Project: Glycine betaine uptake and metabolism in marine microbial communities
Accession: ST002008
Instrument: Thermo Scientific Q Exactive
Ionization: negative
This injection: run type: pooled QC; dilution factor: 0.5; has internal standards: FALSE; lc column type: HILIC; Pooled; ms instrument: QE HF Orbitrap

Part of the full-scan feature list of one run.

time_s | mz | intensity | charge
1258 | 256.9110 | 1.5e5 | -
1258 | 162.9593 | 1.1e5 | -
1258 | 105.9347 | 1.1e5 | -
1258 | 232.9242 | 1.0e5 | -
1259 | 134.9809 | 1.3e5 | -
1260 | 60.9566 | 3.3e5 | -
1260 | 61.0039 | 2.4e5 | -
1261 | 95.0239 | 6.4e5 | -
1261 | 65.9972 | 5.5e5 | -
1261 | 125.0346 | 4.8e5 | -
1261 | 99.0188 | 4.4e5 | -
1261 | 107.0433 | 3.2e5 | -
1261 | 139.0503 | 2.8e5 | -
1261 | 96.0079 | 2.6e5 | -
1263 | 60.8695 | 7.2e5 | -
1263 | 159.0668 | 3.2e5 | -
1263 | 186.0779 | 2.3e5 | -
1264 | 107.0240 | 6.8e5 | -
1264 | 108.0192 | 5.6e5 | -
1264 | 97.0396 | 5.1e5 | -
1264 | 133.0509 | 4.5e5 | -
1264 | 162.0665 | 3.2e5 | -
1264 | 164.0458 | 3.0e5 | -
1264 | 111.0189 | 2.9e5 | -
1264 | 147.0667 | 2.9e5 | -
1264 | 93.0083 | 2.8e5 | -
1264 | 202.0731 | 2.8e5 | -
1264 | 67.0290 | 2.7e5 | -
1264 | 113.0345 | 2.3e5 | -
1264 | 146.0350 | 2.3e5 | -
1264 | 172.0622 | 2.1e5 | -
1264 | 140.0455 | 2.1e5 | -
1264 | 173.0825 | 1.7e5 | -
1264 | 123.0189 | 1.5e5 | -
1264 | 94.0286 | 1.5e5 | -
1264 | 201.0778 | 1.4e5 | -
1264 | 160.0620 | 1.4e5 | -
1264 | 150.0300 | 1.4e5 | -
1264 | 190.9744 | 1.4e5 | -
1264 | 100.0029 | 1.2e5 | -
1264 | 174.0666 | 9.6e4 | -
1265 | 61.0269 | 2.4e5 | -
1265 | 133.9841 | 1.4e5 | -
1267 | 60.9673 | 4.9e5 | -
1267 | 157.0512 | 4.1e5 | -
1267 | 61.0053 | 2.2e5 | -
1267 | 116.0244 | 1.7e5 | -
1267 | 101.0344 | 1.4e5 | -
1267 | 112.9981 | 1.4e5 | -
1267 | 165.0775 | 1.0e5 | -
1269 | 120.0556 | 4.7e5 | -
1269 | 146.0715 | 1.5e5 | -
1269 | 138.0187 | 1.2e5 | -
1269 | 249.9703 | 1.1e5 | -
1270 | 190.0729 | 1.4e5 | -
1271 | 123.9010 | 1.4e5 | -
1273 | 114.9351 | 9.7e4 | -
1274 | 227.8223 | 1.9e5 | -
1274 | 304.9207 | 1.4e5 | -
1274 | 322.9187 | 8.5e4 | -
1275 | 129.0911 | 1.3e5 | -
1276 | 60.9734 | 1.2e5 | -
1277 | 80.0106 | 1.7e5 | -
1279 | 110.0430 | 8.5e4 | -
1280 | 146.0350 | 1.7e5 | -
1280 | 139.0504 | 1.4e5 | -
1281 | 339.9044 | 1.3e5 | -
1281 | 188.9539 | 1.1e5 | -
1282 | 60.9787 | 2.3e5 | -
1282 | 61.0064 | 1.8e5 | -
1282 | 100.0029 | 1.4e5 | -
1282 | 105.9347 | 9.8e4 | -
1283 | 61.0043 | 2.3e5 | -
1283 | 148.9610 | 2.1e5 | -
1283 | 249.9703 | 1.3e5 | -
1283 | 174.9736 | 1.3e5 | -
1283 | 141.0004 | 1.2e5 | -
1283 | 135.0555 | 1.1e5 | -
1285 | 61.0359 | 3.0e5 | -
1285 | 144.0558 | 2.4e5 | -
1285 | 216.0888 | 1.7e5 | -
1285 | 190.0729 | 1.3e5 | -
1285 | 193.0726 | 1.0e5 | -
1286 | 227.8191 | 2.0e5 | -
1286 | 123.9010 | 1.1e5 | -
1286 | 312.9023 | 9.6e4 | -
1287 | 96.9686 | 1.6e5 | -
1288 | 265.9103 | 1.5e5 | -
1288 | 153.4000 | 7.1e4 | -
